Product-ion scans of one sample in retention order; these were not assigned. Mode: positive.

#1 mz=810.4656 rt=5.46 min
> 86.1007: 73
> 200.1410: 156
> 213.1541: 104
> 227.1048: 90
> 228.1333: 71
> 245.1338: 88
> 263.1359: 783
> 264.1415: 128
> 326.2079: 149
> 343.3379: 66
> 360.1903: 1000
> 361.1976: 262
> 362.1983: 119
> 409.2398: 98
> 413.1971: 70
> 452.2539: 70
> 459.2632: 72
> 473.1790: 68
> 526.2559: 68
> 615.2273: 68
> 638.3207: 122
> 638.3618: 75

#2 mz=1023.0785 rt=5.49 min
> 157.0872: 61
> 226.1169: 68
> 245.1074: 71
> 263.1390: 266
> 341.1663: 133
> 360.1921: 1000
> 361.1906: 257
> 399.0708: 73
> 426.2643: 173
> 453.2460: 231
> 459.2553: 113
> 513.3056: 61
> 622.0303: 87
> 626.3480: 70
> 638.3451: 108
> 645.8862: 64
> 653.3629: 165
> 654.3590: 117
> 655.3687: 64
> 869.9180: 61
> 916.9045: 65
> 1020.5516: 84

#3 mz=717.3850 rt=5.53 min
> 169.1317: 223
> 217.1329: 82
> 245.1142: 1000
> 246.1157: 120
> 266.1123: 92
> 292.1278: 117
> 296.1987: 85
> 310.1399: 289
> 342.1847: 220
> 381.2125: 395
> 382.2229: 109
> 409.2072: 560
> 410.2110: 160
> 427.2694: 154
> 455.2638: 165
> 456.2723: 115
> 480.2774: 119
> 508.2793: 373
> 509.2752: 112
> 583.3222: 429
> 584.3313: 136
> 607.3366: 118

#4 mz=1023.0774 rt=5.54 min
> 197.1258: 60
> 212.0186: 43
> 245.1087: 42
> 263.1405: 254
> 264.1441: 110
> 297.1988: 44
> 360.1920: 1000
> 361.1452: 45
> 361.1940: 154
> 391.2277: 54
> 453.2469: 62
> 459.2591: 74
> 540.2965: 67
> 541.2885: 43
> 545.8204: 43
> 635.3730: 48
> 636.3210: 53
> 653.3502: 69
> 654.3546: 94
> 679.4059: 50
> 905.5338: 48
> 933.5245: 46

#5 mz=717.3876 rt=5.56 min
> 169.1324: 431
> 197.1274: 145
> 217.1353: 134
> 245.1148: 1000
> 246.1193: 205
> 268.2021: 131
> 296.1989: 144
> 310.1378: 254
> 311.1464: 167
> 342.1803: 226
> 381.2131: 383
> 382.2182: 129
> 409.2073: 634
> 410.2144: 210
> 427.2692: 135
> 455.2657: 205
> 456.2681: 145
> 472.2920: 127
> 508.2767: 600
> 509.2763: 248
> 583.3247: 430
> 584.3228: 176

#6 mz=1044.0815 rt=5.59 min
> 228.1307: 40
> 245.1140: 1000
> 246.1131: 107
> 342.1792: 60
> 355.1640: 37
> 356.1402: 50
> 373.1791: 82
> 409.2520: 49
> 455.2654: 95
> 472.2917: 62
> 486.2685: 44
> 555.3344: 40
> 583.3245: 372
> 584.3276: 103
> 638.3516: 70
> 682.4016: 44
> 827.4320: 389
> 828.4360: 198
> 829.4525: 38
> 858.0153: 40
> 866.4805: 56
> 1032.6101: 55

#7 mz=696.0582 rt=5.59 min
> 120.0798: 86
> 195.1128: 175
> 200.1390: 449
> 201.1486: 109
> 217.1312: 193
> 228.1328: 137
> 245.1112: 1000
> 246.1146: 110
> 294.1789: 85
> 308.1995: 115
> 342.1831: 251
> 358.2132: 111
> 409.2536: 92
> 427.2738: 238
> 428.2737: 86
> 455.2612: 232
> 472.2936: 169
> 473.2830: 102
> 537.3047: 167
> 583.3226: 421
> 584.3293: 197
> 638.3505: 162

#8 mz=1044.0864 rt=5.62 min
> 228.1340: 31
> 245.1132: 1000
> 246.1155: 101
> 314.1885: 28
> 342.1819: 84
> 355.1638: 40
> 356.1427: 42
> 373.1735: 81
> 455.2643: 83
> 456.2723: 29
> 472.2903: 48
> 583.3245: 292
> 584.3236: 117
> 585.3358: 36
> 638.3547: 51
> 827.4252: 344
> 828.4273: 203
> 829.4280: 42
> 926.4945: 36
> 933.5497: 37
> 1032.6141: 84
> 1033.6123: 42

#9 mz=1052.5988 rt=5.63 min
> 181.0977: 63
> 200.1418: 199
> 228.1334: 121
> 245.0772: 67
> 245.1121: 1000
> 246.1132: 84
> 247.1262: 80
> 308.1978: 109
> 342.1804: 63
> 355.1524: 63
> 373.1742: 145
> 583.3212: 392
> 584.3216: 178
> 636.3714: 73
> 638.3505: 73
> 819.4619: 65
> 827.4229: 520
> 828.4272: 333
> 941.0047: 284
> 941.5175: 173
> 942.0063: 132
> 942.5282: 96

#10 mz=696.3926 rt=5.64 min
> 120.0795: 89
> 200.1397: 604
> 201.1441: 72
> 217.1334: 132
> 230.1162: 70
> 245.1140: 1000
> 296.1925: 85
> 308.2040: 75
> 310.6845: 96
> 325.1871: 84
> 342.1813: 198
> 427.2685: 178
> 455.2638: 188
> 467.2740: 70
> 473.2773: 108
> 537.3030: 109
> 555.3344: 88
> 583.3262: 343
> 584.3231: 134
> 620.3372: 115
> 622.0278: 131
> 638.3480: 166

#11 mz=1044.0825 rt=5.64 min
> 167.1179: 59
> 245.1145: 1000
> 246.1172: 175
> 308.1939: 52
> 342.1820: 74
> 355.1658: 51
> 373.1793: 85
> 409.2464: 50
> 472.2913: 73
> 538.3218: 42
> 555.3430: 61
> 583.3235: 353
> 584.3282: 107
> 585.3215: 49
> 620.3317: 47
> 638.3624: 82
> 827.4276: 479
> 828.4314: 233
> 829.4377: 50
> 865.4770: 118
> 866.4719: 42
> 1032.6173: 115

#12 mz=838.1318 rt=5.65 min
> 120.0808: 56
> 209.0923: 82
> 226.1184: 120
> 245.1134: 1000
> 246.1168: 220
> 340.1640: 168
> 342.1783: 139
> 356.1545: 61
> 425.2494: 62
> 453.2473: 165
> 455.2653: 200
> 555.3321: 63
> 583.3236: 343
> 584.3259: 175
> 620.3453: 71
> 638.3489: 103
> 653.3660: 152
> 654.3649: 71
> 821.4333: 109
> 822.4286: 61
> 827.4348: 187
> 828.4270: 77

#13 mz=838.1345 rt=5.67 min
> 226.1193: 121
> 245.1133: 1000
> 246.1163: 106
> 296.1965: 80
> 340.1648: 199
> 342.1809: 152
> 355.1643: 67
> 425.2520: 59
> 427.2701: 70
> 453.2461: 210
> 455.2671: 109
> 472.2893: 67
> 538.3100: 54
> 583.3254: 259
> 584.3311: 119
> 635.3511: 76
> 638.3535: 95
> 653.3652: 194
> 654.3623: 64
> 821.4143: 62
> 827.4299: 141
> 828.4227: 57

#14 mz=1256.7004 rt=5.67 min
> 226.1139: 58
> 245.1128: 643
> 246.1133: 149
> 355.1595: 89
> 373.1726: 126
> 453.2439: 118
> 455.2614: 245
> 456.2718: 58
> 472.2977: 82
> 583.3284: 422
> 584.3342: 224
> 635.3550: 117
> 636.3383: 109
> 638.3486: 128
> 653.3552: 360
> 654.3577: 137
> 827.4287: 1000
> 828.4305: 384
> 829.4483: 108
> 926.4927: 77
> 1032.6139: 144
> 1033.6144: 69

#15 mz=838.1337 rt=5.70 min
> 195.1131: 62
> 226.1188: 88
> 245.1136: 1000
> 246.1161: 158
> 296.2017: 69
> 340.1615: 126
> 342.1831: 145
> 425.2460: 78
> 427.2744: 59
> 453.2474: 186
> 454.2420: 68
> 455.2641: 168
> 472.2972: 68
> 540.2765: 79
> 583.3218: 333
> 584.3322: 91
> 636.3480: 79
> 638.3512: 122
> 653.3622: 212
> 654.3660: 70
> 821.4156: 67
> 827.4348: 129

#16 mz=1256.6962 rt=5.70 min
> 148.0555: 82
> 245.1130: 1000
> 246.1084: 100
> 427.2707: 160
> 453.2385: 121
> 455.2649: 99
> 522.2620: 105
> 540.2790: 128
> 583.3254: 621
> 584.3242: 186
> 635.3553: 121
> 638.3583: 141
> 653.3607: 429
> 654.3677: 100
> 682.3837: 77
> 827.4270: 896
> 828.4334: 585
> 829.4366: 132
> 834.4759: 73
> 927.5068: 81
> 1032.6227: 113
> 1033.5990: 104

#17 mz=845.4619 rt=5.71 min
> 101.0697: 115
> 126.0519: 138
> 173.1257: 110
> 197.1300: 239
> 198.1270: 117
> 226.1177: 140
> 230.1103: 149
> 245.1126: 1000
> 246.1172: 181
> 296.2006: 131
> 340.1630: 317
> 453.2469: 215
> 455.2646: 228
> 537.3187: 160
> 583.3273: 397
> 584.3231: 159
> 635.3514: 190
> 638.3524: 134
> 653.3572: 193
> 654.3624: 157
> 827.4324: 178
> 843.3978: 493

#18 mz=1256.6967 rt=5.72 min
> 115.0872: 87
> 245.1142: 1000
> 246.1118: 111
> 340.1599: 124
> 342.1789: 93
> 355.1607: 114
> 373.1780: 123
> 453.2489: 192
> 455.2643: 158
> 540.2803: 100
> 555.3302: 143
> 583.3252: 510
> 584.3206: 239
> 635.3540: 152
> 653.3602: 448
> 654.3737: 149
> 827.4305: 864
> 828.4276: 428
> 829.4276: 135
> 926.5041: 127
> 1032.6145: 117
> 1033.6207: 92

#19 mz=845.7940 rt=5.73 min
> 120.0813: 90
> 167.1167: 97
> 209.0911: 109
> 211.1433: 97
> 226.1217: 107
> 227.1020: 80
> 230.1217: 98
> 245.1117: 1000
> 246.1183: 177
> 340.1640: 166
> 395.2697: 90
> 425.2509: 79
> 453.2375: 147
> 454.2639: 94
> 496.2882: 79
> 583.3248: 208
> 611.3696: 84
> 638.3549: 134
> 653.3632: 174
> 760.4232: 79
> 827.4443: 120
> 843.4011: 393

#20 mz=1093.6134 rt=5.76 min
> 199.1098: 73
> 200.1280: 54
> 227.1042: 351
> 228.1051: 84
> 229.1169: 56
> 344.1802: 1000
> 345.1867: 216
> 454.2302: 102
> 455.2682: 112
> 486.2743: 61
> 583.3279: 194
> 584.3332: 122
> 638.3506: 56
> 639.3539: 51
> 809.4258: 51
> 926.5013: 413
> 927.5024: 263
> 928.4979: 85
> 959.8221: 50
> 1026.5753: 49
> 1033.6086: 51
> 1061.5801: 49

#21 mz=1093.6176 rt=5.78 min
> 199.1063: 101
> 227.1030: 180
> 229.1180: 55
> 308.1997: 60
> 326.1715: 45
> 342.1796: 46
> 344.1819: 1000
> 345.1854: 174
> 346.1884: 48
> 454.2309: 79
> 455.2657: 72
> 472.2396: 98
> 537.3005: 44
> 583.3256: 384
> 584.3270: 63
> 638.3578: 79
> 865.4799: 96
> 926.5004: 487
> 927.5033: 259
> 928.5029: 91
> 1025.5640: 63
> 1032.6118: 76

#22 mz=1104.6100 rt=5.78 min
> 227.1019: 324
> 228.1277: 91
> 308.2037: 153
> 344.1803: 1000
> 345.1857: 234
> 409.2532: 96
> 472.2380: 174
> 583.3198: 163
> 584.3299: 115
> 620.3343: 123
> 818.9480: 114
> 866.4754: 100
> 926.4995: 363
> 927.5001: 254
> 928.4853: 93
> 948.4966: 120
> 990.5402: 320
> 991.0523: 372
> 991.5389: 231
> 992.0375: 126
> 1025.5614: 94
> 1104.6082: 445

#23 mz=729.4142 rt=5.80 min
> 169.1339: 242
> 183.1114: 146
> 199.1069: 359
> 200.1387: 907
> 227.1015: 600
> 228.1332: 239
> 229.1207: 179
> 245.1282: 261
> 247.1276: 154
> 342.1803: 410
> 344.1803: 1000
> 345.1824: 198
> 359.2090: 159
> 409.2481: 179
> 427.2688: 172
> 455.2639: 359
> 467.2773: 158
> 472.2932: 261
> 555.3287: 207
> 583.3260: 890
> 584.3264: 335
> 638.3550: 271

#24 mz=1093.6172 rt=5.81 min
> 199.1035: 40
> 227.1037: 188
> 228.1280: 31
> 229.1154: 44
> 247.1286: 55
> 326.1709: 33
> 342.1791: 48
> 344.1813: 1000
> 345.1845: 167
> 455.2650: 53
> 472.2420: 52
> 472.2884: 41
> 583.3229: 253
> 584.3303: 95
> 638.3474: 34
> 865.4758: 75
> 926.4993: 387
> 927.5009: 266
> 928.5015: 69
> 933.5539: 39
> 1032.6083: 70
> 1033.6046: 49

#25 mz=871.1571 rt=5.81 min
> 197.1275: 82
> 199.1059: 169
> 226.1199: 130
> 227.1021: 419
> 229.1171: 84
> 247.1278: 77
> 340.1612: 197
> 342.1821: 128
> 344.1807: 1000
> 345.1839: 142
> 346.1838: 76
> 453.2451: 222
> 454.2350: 78
> 455.2606: 129
> 472.2903: 72
> 540.2751: 77
> 583.3238: 424
> 584.3284: 221
> 635.3494: 100
> 638.3489: 157
> 653.3614: 262
> 654.3639: 115

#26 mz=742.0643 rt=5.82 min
> 183.1110: 151
> 184.1486: 124
> 199.1066: 126
> 200.1389: 1000
> 211.1446: 127
> 228.1321: 172
> 229.1353: 138
> 229.1593: 135
> 296.2029: 91
> 344.1867: 159
> 474.7420: 145
> 633.6581: 96
> 634.0029: 91
> 634.3320: 134
> 634.6675: 133
> 639.3521: 95
> 644.0177: 102
> 666.0160: 454
> 666.0719: 91
> 666.3532: 365
> 666.6908: 269
> 668.3665: 149

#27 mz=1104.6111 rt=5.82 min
> 227.1033: 98
> 228.1331: 121
> 344.1817: 1000
> 345.1810: 193
> 454.2287: 69
> 472.2433: 62
> 537.3091: 87
> 583.3206: 218
> 584.3328: 66
> 638.3529: 91
> 818.9548: 65
> 866.4853: 99
> 926.5034: 345
> 927.5018: 236
> 928.4993: 70
> 948.4932: 68
> 990.5408: 260
> 991.0567: 182
> 991.5448: 162
> 992.0551: 84
> 1032.6111: 95
> 1104.6038: 178

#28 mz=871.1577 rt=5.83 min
> 199.1073: 164
> 226.1190: 132
> 227.1022: 404
> 229.1179: 83
> 247.1284: 91
> 296.1968: 83
> 340.1612: 162
> 342.1796: 128
> 344.1812: 1000
> 345.1827: 181
> 453.2457: 224
> 454.2415: 86
> 455.2649: 227
> 472.2939: 103
> 555.3265: 85
> 583.3237: 472
> 584.3248: 166
> 635.3472: 76
> 636.3414: 82
> 638.3494: 128
> 653.3604: 310
> 654.3683: 99

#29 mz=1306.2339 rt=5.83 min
> 227.1008: 90
> 229.1176: 76
> 342.1796: 63
> 344.1810: 1000
> 345.1861: 191
> 453.2465: 137
> 454.2311: 70
> 455.2652: 92
> 472.2401: 112
> 540.2769: 81
> 583.3259: 257
> 584.3250: 140
> 635.3546: 100
> 636.3436: 72
> 653.3593: 495
> 654.3616: 109
> 682.3893: 68
> 926.4944: 827
> 927.4995: 489
> 928.4998: 177
> 1025.5585: 113
> 1032.6088: 101

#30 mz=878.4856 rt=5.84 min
> 195.1094: 104
> 197.1277: 116
> 199.1065: 155
> 201.1278: 103
> 226.1174: 166
> 227.1019: 365
> 229.1174: 198
> 245.1153: 182
> 340.1624: 398
> 342.1827: 172
> 344.1804: 1000
> 345.1840: 180
> 395.2650: 125
> 427.2650: 121
> 453.2449: 363
> 455.2668: 138
> 583.3231: 422
> 584.3273: 120
> 625.3682: 115
> 635.3553: 130
> 638.3576: 142
> 653.3680: 332

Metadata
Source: Staphylococcus aureus
MS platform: impact
Study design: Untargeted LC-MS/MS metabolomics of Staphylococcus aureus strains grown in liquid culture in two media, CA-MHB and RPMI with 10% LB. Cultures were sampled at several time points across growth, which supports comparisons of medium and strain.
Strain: TCH1516
Medium: RPMI + 10% LB
Time: 3.5 h
Method: positive polarity, MS2
Data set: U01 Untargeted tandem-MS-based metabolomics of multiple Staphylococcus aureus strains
